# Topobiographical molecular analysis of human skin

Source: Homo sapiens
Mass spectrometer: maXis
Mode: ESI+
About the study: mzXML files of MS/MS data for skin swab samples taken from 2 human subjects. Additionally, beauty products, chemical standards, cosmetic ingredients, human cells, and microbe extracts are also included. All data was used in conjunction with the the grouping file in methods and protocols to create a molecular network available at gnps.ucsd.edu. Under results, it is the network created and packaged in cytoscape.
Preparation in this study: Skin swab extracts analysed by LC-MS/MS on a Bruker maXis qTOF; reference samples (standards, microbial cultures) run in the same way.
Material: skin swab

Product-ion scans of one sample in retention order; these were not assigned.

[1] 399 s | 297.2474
MEDIUM (10–50 %):
111.1256; 139.1063; 157.1091; 181.1564; 215.2080; 218.1609; 239.2373; 242.0597; 253.2493; 277.2110
STRONG (> 50 %):
257.2448; 258.2561

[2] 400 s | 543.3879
MEDIUM (10–50 %):
127.1466; 284.2629; 309.9694; 310.1619; 319.2826; 330.2169; 353.2465; 403.2257; 498.5117; 512.2551
STRONG (> 50 %):
267.1678; 311.2926; 354.1983; 487.1117

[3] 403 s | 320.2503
WEAK (≤ 10 %):
108.0765; 127.0727; 135.0193; 146.0872; 155.8806; 174.0000; 204.9248; 243.8511; 310.1728
MEDIUM (10–50 %):
191.0954; 219.1573; 303.2176
STRONG (> 50 %):
145.0851; 201.1474

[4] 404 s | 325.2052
MEDIUM (10–50 %):
111.0816; 125.1348; 143.1046; 147.1160; 267.2704; 269.1306; 286.2802; 303.2866; 323.2554
STRONG (> 50 %):
285.2777

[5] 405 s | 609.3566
MEDIUM (10–50 %):
117.0928; 123.1124; 124.0761; 138.1022; 175.1293; 177.1161; 232.1224; 237.9755; 241.9762; 326.2045; 347.2153; 383.1183; 525.0321
STRONG (> 50 %):
607.3185

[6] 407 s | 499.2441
WEAK (≤ 10 %):
106.0379; 123.0423; 163.0706; 178.0930; 187.0684; 222.9767; 257.9899; 341.2472; 359.2016; 397.1646; 485.8095
MEDIUM (10–50 %):
105.0334; 377.1978
STRONG (> 50 %):
177.0906

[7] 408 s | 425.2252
MEDIUM (10–50 %):
125.0992; 188.0186; 227.0655; 257.2496; 276.1925; 284.1692; 318.1788; 324.3185; 344.1621; 363.3205; 364.1775; 365.1868; 403.2059
STRONG (> 50 %):
386.1754

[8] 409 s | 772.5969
MEDIUM (10–50 %):
100.0467; 158.1210; 175.1293; 191.1008; 211.1500; 233.1714; 385.1797; 523.2026; 550.2525; 551.2805; 755.5560; 770.5028
STRONG (> 50 %):
157.1216; 756.5478

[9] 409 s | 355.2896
MEDIUM (10–50 %):
197.2350; 292.9156; 333.3094; 337.1942; 353.2993
STRONG (> 50 %):
313.2944; 331.2993

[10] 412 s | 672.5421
WEAK (≤ 10 %):
221.1435; 291.2123; 331.1921
MEDIUM (10–50 %):
115.1111; 117.0911; 174.1575; 231.1955; 232.1998; 289.2359; 323.8534; 347.2800; 655.5006; 656.5040
STRONG (> 50 %):
173.1521

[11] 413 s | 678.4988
MEDIUM (10–50 %):
155.0997; 173.1539; 210.1171; 211.1385; 231.1884; 294.7016; 435.3486; 497.2833; 505.3478; 674.5314
STRONG (> 50 %):
337.1038; 353.1743; 365.1330; 389.2590

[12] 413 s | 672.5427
WEAK (≤ 10 %):
291.2096; 309.2247; 425.3153
MEDIUM (10–50 %):
115.1112; 117.0904; 175.1327; 233.1720; 289.2361; 347.2747; 405.3192; 655.5000; 656.4974
STRONG (> 50 %):
173.1531; 231.1951

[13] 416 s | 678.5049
MEDIUM (10–50 %):
210.1142; 251.8163; 301.2220; 310.3092; 331.1933
STRONG (> 50 %):
133.0827; 145.1022; 173.1554; 174.1547; 178.1151; 290.2509; 337.1039; 365.1335; 674.5342

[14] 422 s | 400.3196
STRONG (> 50 %):
95.0130; 100.0746; 107.0703; 277.1451; 307.8696; 341.2512; 356.8921; 397.3687

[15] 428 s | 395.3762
MEDIUM (10–50 %):
95.0847; 109.1000; 111.1146; 131.0861; 163.1479; 247.2381; 275.2745; 289.2898
STRONG (> 50 %):
105.0686; 133.1013; 145.1016; 147.1146; 159.1143; 173.1285

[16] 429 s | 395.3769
MEDIUM (10–50 %):
117.0713; 147.1147; 160.1202; 173.1347; 179.1771; 213.1628; 217.1945; 275.2666; 290.2849; 325.2934
STRONG (> 50 %):
119.0843; 133.0993; 145.1009; 159.1159

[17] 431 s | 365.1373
WEAK (≤ 10 %):
105.0310; 118.9872; 175.1452; 179.1035; 184.0710; 243.1063; 267.2915
STRONG (> 50 %):
365.1349

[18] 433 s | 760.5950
MEDIUM (10–50 %):
133.0842; 141.1114; 185.0184; 185.0778; 199.1231; 241.2471; 265.1733; 336.4021; 341.3429; 391.4641; 549.4359; 743.5541; 757.5172
STRONG (> 50 %):
184.0737

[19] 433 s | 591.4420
WEAK (≤ 10 %):
105.0677; 124.0784; 133.0877; 221.1382; 238.8844; 244.8362; 301.2172; 336.9311; 413.3763
MEDIUM (10–50 %):
166.0845; 412.3623; 429.3715; 430.3757
STRONG (> 50 %):
411.3609

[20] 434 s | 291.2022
WEAK (≤ 10 %):
92.0233; 101.0374; 103.0538; 105.0708; 134.0696; 163.0656; 178.0595; 180.0753; 218.0376
MEDIUM (10–50 %):
118.0395; 133.0637; 162.0642
STRONG (> 50 %):
161.0595; 179.0699

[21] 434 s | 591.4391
WEAK (≤ 10 %):
93.0676; 119.0826; 145.0710; 173.1553; 188.1004; 232.1310; 273.1939; 304.2532; 408.7741; 429.3713; 430.3741
MEDIUM (10–50 %):
177.1095; 412.3639
STRONG (> 50 %):
411.3627

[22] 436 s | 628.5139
MEDIUM (10–50 %):
117.0919; 124.0797; 144.0762; 146.0926; 155.0990; 166.0915; 199.1226; 210.1160; 309.1884; 611.4689; 612.4775
STRONG (> 50 %):
133.0851; 177.1104; 221.1366

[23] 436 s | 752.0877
MEDIUM (10–50 %):
102.0657; 117.0922; 175.0952; 178.1098; 507.2729; 719.0558; 724.4237; 748.6526; 749.3165
STRONG (> 50 %):
133.0844; 177.1112; 749.4787; 749.7964; 750.5007

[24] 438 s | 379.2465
WEAK (≤ 10 %):
105.0357; 176.0616; 176.1570; 177.0679; 178.0769; 205.0771; 251.0897; 252.0849; 334.2068
MEDIUM (10–50 %):
203.0713; 204.0792; 232.0749; 233.0749
STRONG (> 50 %):
250.0848

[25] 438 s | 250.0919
WEAK (≤ 10 %):
102.0412; 157.0245; 170.0624; 177.0635; 182.0959; 183.0818
MEDIUM (10–50 %):
105.0325; 176.0614; 179.0796; 203.0702; 204.0805; 206.0968; 233.0787
STRONG (> 50 %):
232.0746

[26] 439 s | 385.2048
MEDIUM (10–50 %):
170.9919; 243.8946; 273.0690; 311.3118; 319.1551; 337.1684; 360.1785; 367.3260; 383.2727
STRONG (> 50 %):
105.0392; 195.2124; 272.0707; 280.0269

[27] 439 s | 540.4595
WEAK (≤ 10 %):
102.0713; 111.1173; 221.1394; 222.1425; 241.2545; 393.2679; 525.4249
MEDIUM (10–50 %):
133.0851; 177.1109; 285.2770; 327.2019; 329.3037; 524.4239
STRONG (> 50 %):
523.4161

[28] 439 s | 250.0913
WEAK (≤ 10 %):
105.0331; 106.0407; 121.0266; 174.0446; 175.0637; 177.0638; 202.0623; 203.0722; 206.0965
MEDIUM (10–50 %):
139.0389; 176.0626; 204.0788; 233.0772
STRONG (> 50 %):
232.0745

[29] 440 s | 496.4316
WEAK (≤ 10 %):
105.0311; 207.1708; 263.2401; 435.3637
MEDIUM (10–50 %):
177.1078; 265.1670; 283.1758; 284.1803; 285.2770; 329.3060; 418.2410; 480.3947; 481.4001
STRONG (> 50 %):
479.3931

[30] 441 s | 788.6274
MEDIUM (10–50 %):
117.0893; 168.1070; 221.1342; 230.1558; 231.1936; 243.1495; 265.1597; 309.1861; 353.2069; 786.5872
STRONG (> 50 %):
133.0847; 146.0939; 173.1521; 177.1131

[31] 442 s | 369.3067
MEDIUM (10–50 %):
174.9926; 184.0704; 217.2077; 310.6665
STRONG (> 50 %):
367.1353; 367.1873

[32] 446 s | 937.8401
MEDIUM (10–50 %):
95.0849; 135.1154; 263.2358; 339.2899; 599.5002; 602.5189; 604.5287; 882.7633; 883.7659; 884.7828; 885.7719
STRONG (> 50 %):
601.5168; 603.5339; 881.7597

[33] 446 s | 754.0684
WEAK (≤ 10 %):
133.0872; 174.1592; 177.1091; 188.1004; 221.1362; 283.2583; 751.4838
MEDIUM (10–50 %):
115.1112; 117.0903; 173.1505; 233.1713; 751.2862
STRONG (> 50 %):
751.5735; 752.0753

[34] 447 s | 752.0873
MEDIUM (10–50 %):
166.0890; 288.8502; 289.2331; 750.3026
STRONG (> 50 %):
102.0641; 115.1118; 117.0927; 173.1519; 177.1113; 231.1947; 233.1695; 283.2624; 365.1355; 743.5575

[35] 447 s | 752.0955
MEDIUM (10–50 %):
231.1957
STRONG (> 50 %):
115.1087; 117.0929; 168.1003; 173.1535; 175.1352; 188.1023; 233.1738; 365.1393; 401.3001; 746.4478; 749.1989; 749.5674; 750.5006

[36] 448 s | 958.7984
MEDIUM (10–50 %):
189.0397; 324.2487; 441.2298; 559.2880; 601.5083; 660.5262; 662.5337; 883.7623; 954.7240; 955.7358; 956.7120
STRONG (> 50 %):
657.5088; 659.5226; 957.1976

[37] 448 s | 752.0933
MEDIUM (10–50 %):
144.0814; 175.1346; 231.1956; 233.1424; 583.4058; 609.4192; 680.8668; 735.5269; 741.8544
STRONG (> 50 %):
115.1101; 117.0888; 173.1514; 233.1750; 743.0574

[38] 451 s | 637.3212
MEDIUM (10–50 %):
133.0872; 147.1139; 168.1079; 173.1509; 175.0118; 177.1112; 231.1933; 241.1946; 298.7393; 372.2322; 393.0837; 582.2408
STRONG (> 50 %):
337.0219; 581.2411

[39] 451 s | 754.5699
WEAK (≤ 10 %):
175.1295; 184.0705; 283.2640; 365.1371; 572.5297; 751.0396; 751.9800; 752.1910
MEDIUM (10–50 %):
115.1114; 117.0915; 173.1532
STRONG (> 50 %):
751.5709; 752.0759; 752.5765

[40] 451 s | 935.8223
MEDIUM (10–50 %):
95.0873; 121.1009; 123.1183; 599.5031; 600.5065; 602.5235; 604.5412; 619.5251; 882.7618; 899.7792
STRONG (> 50 %):
601.5172; 603.5300; 881.7564; 883.7736

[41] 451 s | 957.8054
MEDIUM (10–50 %):
321.2431; 323.2542; 339.2812; 601.5157; 604.5336; 658.5106; 661.5348; 884.7725; 937.8176; 954.7219; 955.7358
STRONG (> 50 %):
603.5358; 659.5171; 955.2275

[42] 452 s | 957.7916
MEDIUM (10–50 %):
117.0914; 298.7369; 339.2895; 661.5317; 883.7749; 956.2194
STRONG (> 50 %):
600.5228; 657.5101; 659.5234; 660.5193; 882.7567; 954.7169; 955.2204; 955.7203

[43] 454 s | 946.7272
MEDIUM (10–50 %):
115.1092; 231.1943; 233.1756; 270.2151; 298.7413; 301.2160; 881.7531; 899.7675; 944.0225
STRONG (> 50 %):
117.0904; 157.1211; 173.1519; 215.1627; 269.7166

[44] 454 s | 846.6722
MEDIUM (10–50 %):
115.1123; 159.1416; 174.1493; 258.1719; 277.2209
STRONG (> 50 %):
173.1561; 231.1917; 233.1817; 241.1481; 329.9821; 407.3202; 807.2295; 830.6411; 845.0914

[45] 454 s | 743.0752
MEDIUM (10–50 %):
115.1103; 175.1337; 184.0684; 234.1740; 269.7159; 270.2191; 272.1961; 347.2822; 414.8235
STRONG (> 50 %):
173.1530; 231.1942; 233.1752; 289.2380; 298.7422

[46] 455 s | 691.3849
MEDIUM (10–50 %):
131.0704; 133.0903; 173.1579; 212.1241; 265.0967; 327.1964; 400.8142; 408.3080; 415.2471; 483.3544; 572.4233; 600.3484; 688.5244
STRONG (> 50 %):
571.4137

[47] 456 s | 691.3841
MEDIUM (10–50 %):
115.1135; 199.1263; 213.1221; 223.0749; 237.0688; 239.0843; 265.1100; 309.2840; 393.2914; 430.7852; 559.3130; 646.9115
STRONG (> 50 %):
571.4185; 572.4230

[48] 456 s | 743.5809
MEDIUM (10–50 %):
133.0830; 175.1320; 269.7174; 270.2177; 347.2789; 356.7769; 734.5455; 742.0017
STRONG (> 50 %):
115.1114; 117.0906; 173.1517; 231.1942; 233.1714; 327.7617

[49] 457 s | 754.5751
WEAK (≤ 10 %):
115.1091; 117.0921; 133.0842; 231.1958; 233.1741; 672.5301; 743.5685; 751.3671
MEDIUM (10–50 %):
173.1534; 743.0602; 753.0746
STRONG (> 50 %):
751.5743; 752.0742; 752.5770

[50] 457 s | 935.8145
MEDIUM (10–50 %):
95.0837; 337.2722; 599.5014; 602.5197; 603.5345; 604.5388; 883.7637; 884.7740; 899.7640; 901.7747; 917.7772
STRONG (> 50 %):
601.5185; 881.7611; 882.7610

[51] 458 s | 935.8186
MEDIUM (10–50 %):
95.0868; 109.0999; 121.1007; 339.2854; 599.5023; 600.5013; 602.5179; 617.5129; 883.7704; 899.7620
STRONG (> 50 %):
601.5181; 603.5329; 881.7595; 882.7622

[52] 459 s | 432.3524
MEDIUM (10–50 %):
115.1110; 117.0901; 175.1330; 231.1974; 269.7169; 272.6959; 289.2339; 424.3326
STRONG (> 50 %):
173.1519; 214.1536; 243.1751; 423.8279; 426.3055; 426.8093

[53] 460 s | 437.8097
MEDIUM (10–50 %):
135.0817; 177.0712; 369.2450; 371.2406; 397.1807; 415.1946; 426.3058; 436.2576
STRONG (> 50 %):
115.1086; 173.1552; 231.0857; 339.2802; 426.8040; 435.8092

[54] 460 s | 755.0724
WEAK (≤ 10 %):
173.1537; 231.1942; 233.1692; 327.7667; 743.0557; 743.5541; 744.0621; 753.5144
MEDIUM (10–50 %):
115.1128; 175.1311; 753.0753
STRONG (> 50 %):
751.5732; 752.0761; 752.5741

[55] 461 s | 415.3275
MEDIUM (10–50 %):
101.0974; 115.1132; 174.1571; 231.1943; 234.1799; 291.2195; 317.3018; 396.4226; 397.2577; 413.3137
STRONG (> 50 %):
117.0901; 173.1506; 175.1328; 233.1726

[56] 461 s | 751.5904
MEDIUM (10–50 %):
117.0901; 174.1519; 176.1331; 217.1753; 231.1979; 233.1758; 289.2327; 291.2189; 371.2279; 601.4265; 743.0526; 744.0598
STRONG (> 50 %):
115.1110; 173.1533

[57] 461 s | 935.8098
MEDIUM (10–50 %):
95.0853; 187.1507; 263.2387; 339.2898; 599.5024; 600.5135; 602.5172; 603.5370; 882.7640; 884.7786; 899.7701
STRONG (> 50 %):
601.5187; 881.7563; 883.7665

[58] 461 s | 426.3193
MEDIUM (10–50 %):
115.1113; 175.1336; 272.7044; 289.2405; 300.2426; 328.2544; 369.2638
STRONG (> 50 %):
117.0878; 173.1524; 185.1312; 231.2008; 233.1775; 251.1918; 269.7270

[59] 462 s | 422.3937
WEAK (≤ 10 %):
115.1113; 173.1552; 175.1277; 196.1222; 211.2397; 255.2618; 341.2894
MEDIUM (10–50 %):
133.0843; 177.1142; 339.2849; 340.2875; 406.3576
STRONG (> 50 %):
195.1224; 405.3568

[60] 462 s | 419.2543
WEAK (≤ 10 %):
139.1133; 227.2391; 300.2838; 339.2263; 374.7856; 412.2017; 419.2561
MEDIUM (10–50 %):
133.0855; 177.1115; 195.1221; 340.2924; 406.3646
STRONG (> 50 %):
339.2859; 405.3547

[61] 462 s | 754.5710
WEAK (≤ 10 %):
115.0740; 118.0931; 231.1915; 233.1762; 269.7121; 743.0568; 743.5568; 744.0669; 752.2191
MEDIUM (10–50 %):
115.1110; 173.1523
STRONG (> 50 %):
751.5716; 752.0727; 752.5784

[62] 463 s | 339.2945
MEDIUM (10–50 %):
192.1052; 200.9877; 325.2464
STRONG (> 50 %):
337.1027

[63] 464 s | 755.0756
WEAK (≤ 10 %):
115.1114; 117.0918; 175.1294; 184.0722; 231.1940; 233.1715; 272.1992; 744.0621; 753.5177
MEDIUM (10–50 %):
173.1523; 753.0742
STRONG (> 50 %):
751.5721; 752.0740; 752.5743

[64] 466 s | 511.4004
MEDIUM (10–50 %):
215.1605; 264.1756; 291.2193; 307.2278; 331.2462; 349.2559; 397.2675; 503.8746; 505.3539; 508.6919
STRONG (> 50 %):
157.1202; 502.8739; 503.3746; 511.3932

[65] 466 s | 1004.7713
STRONG (> 50 %):
97.0625; 99.0805; 117.0928; 157.1230; 232.1294; 275.1559; 298.7390; 477.3063; 595.4091; 698.5031; 938.7424; 986.6883; 987.6963; 1001.2175

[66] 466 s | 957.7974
MEDIUM (10–50 %):
95.0859; 115.1143; 233.1731; 321.2400; 602.5233; 603.5366; 657.5056; 883.7643
STRONG (> 50 %):
173.1520; 659.5214; 882.7560; 954.7167; 955.2155; 955.7211

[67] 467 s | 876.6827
MEDIUM (10–50 %):
115.0793; 117.0898; 177.1108; 193.0515; 626.2697; 871.6285
STRONG (> 50 %):
161.1206; 238.9241; 291.2168; 375.2285; 466.3374; 764.2656; 859.6335; 873.6194

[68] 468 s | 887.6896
WEAK (≤ 10 %):
291.2128; 405.3251
MEDIUM (10–50 %):
115.1106; 117.0902; 174.1560; 175.1325; 232.1945; 233.1747; 243.1714; 289.2365; 298.7404; 347.2763
STRONG (> 50 %):
173.1532; 231.1954

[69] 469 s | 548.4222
MEDIUM (10–50 %):
119.1065; 134.0898; 277.7144; 278.2149; 295.6872; 349.2707; 414.7554; 537.4917; 540.8989; 542.8746
STRONG (> 50 %):
539.8955; 540.4010; 541.3977; 543.3753

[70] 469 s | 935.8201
MEDIUM (10–50 %):
95.0854; 109.1005; 117.0922; 121.1013; 245.2228; 599.5030; 602.5178; 603.5355; 604.5348; 619.5263; 882.7668; 883.7701
STRONG (> 50 %):
601.5164; 881.7574

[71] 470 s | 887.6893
WEAK (≤ 10 %):
116.1147; 117.0902; 118.0932; 159.1371; 174.1578; 175.1333; 232.1981; 233.1734; 347.2800; 463.3583
MEDIUM (10–50 %):
115.1105; 231.1942; 289.2348
STRONG (> 50 %):
173.1531

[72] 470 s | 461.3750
MEDIUM (10–50 %):
115.1125; 117.0904; 175.1319; 185.1327; 214.1528; 231.1962; 243.1709; 298.7383; 361.3251; 453.3503; 455.8284
STRONG (> 50 %):
173.1536; 452.8466; 455.3250

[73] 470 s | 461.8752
MEDIUM (10–50 %):
115.1113; 117.0896; 174.1557; 214.1548; 231.1942; 243.1764; 383.3119; 452.8473; 453.3517; 453.8499; 456.3283
STRONG (> 50 %):
173.1529; 455.3267; 455.8300

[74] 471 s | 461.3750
MEDIUM (10–50 %):
115.1121; 117.0906; 214.1552; 231.1921; 233.1731; 241.2004; 243.1773; 272.1944; 453.3506; 453.8480; 455.8284
STRONG (> 50 %):
173.1537; 452.8481; 455.3277

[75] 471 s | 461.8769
MEDIUM (10–50 %):
115.1117; 117.0918; 214.1544; 231.1942; 243.1746; 269.7192; 272.1985; 383.3115; 453.3521; 455.8270; 456.3296
STRONG (> 50 %):
173.1527; 452.8503; 455.3284

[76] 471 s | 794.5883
MEDIUM (10–50 %):
117.0885; 146.0977; 208.0041; 209.0692; 279.1674; 299.7405; 320.2318; 329.2494; 356.3022; 385.2928; 567.3153; 792.4977
STRONG (> 50 %):
790.6077; 791.6180

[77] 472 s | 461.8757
MEDIUM (10–50 %):
115.1107; 117.0906; 185.1316; 214.1548; 231.1955; 243.1750; 272.1960; 289.2352; 383.3118; 453.3506; 455.8284
STRONG (> 50 %):
173.1536; 452.8505; 455.3273

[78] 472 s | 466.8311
MEDIUM (10–50 %):
115.1110; 185.1344; 231.1966; 243.1756; 272.6951; 301.2142; 456.3313; 464.8431
STRONG (> 50 %):
173.1520; 214.1532; 455.3282; 455.8276; 463.8364; 464.3430

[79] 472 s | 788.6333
MEDIUM (10–50 %):
104.1059; 193.1234; 282.9211; 309.2872; 347.1635; 367.8936; 393.2043; 533.2963; 666.1408; 756.5246; 772.5867; 786.5856
STRONG (> 50 %):
184.0716; 771.5775

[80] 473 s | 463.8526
WEAK (≤ 10 %):
185.1341
MEDIUM (10–50 %):
115.1113; 214.1542; 231.1942; 243.1757; 272.1958; 301.2167; 383.3113; 452.8493; 453.3524; 456.3291
STRONG (> 50 %):
173.1527; 455.3278; 455.8290

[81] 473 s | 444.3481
MEDIUM (10–50 %):
108.0857; 115.0733; 231.1936; 292.2230; 349.2563; 361.3289; 362.3330; 407.2983
STRONG (> 50 %):
115.1110; 117.0905; 173.1528; 175.1310; 233.1742; 291.2149

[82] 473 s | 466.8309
MEDIUM (10–50 %):
115.1113; 185.1317; 231.1950; 272.1935; 384.3169; 456.3316; 464.8484
STRONG (> 50 %):
173.1524; 214.1556; 243.1756; 455.3279; 455.8289; 463.8403; 464.3405

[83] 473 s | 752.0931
MEDIUM (10–50 %):
117.0914; 175.1330; 231.1935; 233.1733; 289.2367; 369.2622; 371.2409; 717.5171; 743.5646; 744.0613; 750.5405
STRONG (> 50 %):
115.1110; 173.1533; 749.5394

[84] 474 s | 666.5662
MEDIUM (10–50 %):
99.0805; 115.1155; 164.1004; 173.1575; 175.1266; 188.1057; 217.1806; 276.1526; 289.2366; 290.2396; 433.3550; 649.5179; 650.5328
STRONG (> 50 %):
145.1221

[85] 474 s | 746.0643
WEAK (≤ 10 %):
272.1960; 289.2354
MEDIUM (10–50 %):
115.1106; 117.0905; 174.1563; 231.1941; 233.1749; 269.7176; 298.7388; 327.7610; 744.0608
STRONG (> 50 %):
173.1535; 743.0583; 743.5614

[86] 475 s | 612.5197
WEAK (≤ 10 %):
358.3345; 372.2383
MEDIUM (10–50 %):
117.0912; 133.0860; 175.1313; 177.1110; 221.1353; 233.1713; 313.3087; 357.3332; 371.2271; 596.4798; 597.4835
STRONG (> 50 %):
595.4772

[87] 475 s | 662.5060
MEDIUM (10–50 %):
115.1155; 177.1106; 203.1183; 233.1770; 298.7422; 361.3068; 371.2394; 455.3726; 641.5032; 660.3799
STRONG (> 50 %):
145.1215; 289.2413; 658.5315; 659.5308

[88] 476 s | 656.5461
WEAK (≤ 10 %):
221.1419; 415.2513
MEDIUM (10–50 %):
133.0838; 173.1544; 177.1119; 269.7118; 309.1830; 313.3080; 357.3353; 595.4769; 638.6017; 641.5094
STRONG (> 50 %):
639.5035; 640.5076

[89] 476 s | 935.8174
MEDIUM (10–50 %):
109.1014; 263.2351; 600.5069; 602.5198; 603.5361; 604.5308; 619.5295; 883.7693; 900.7734; 917.7766
STRONG (> 50 %):
599.4987; 601.5170; 881.7597; 882.7632

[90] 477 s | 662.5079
MEDIUM (10–50 %):
207.0932; 371.8470; 642.5187
STRONG (> 50 %):
233.1756; 243.1455; 243.1739; 270.2214; 301.2285; 305.2029; 322.1523; 359.2553; 364.2076; 424.3633; 658.5285

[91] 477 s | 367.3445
WEAK (≤ 10 %):
96.0914; 105.0729; 107.0855; 115.0527; 117.0735; 120.0239; 142.0718; 145.1048; 147.1201; 149.0237; 177.0817; 177.1663; 189.8358
STRONG (> 50 %):
365.1353
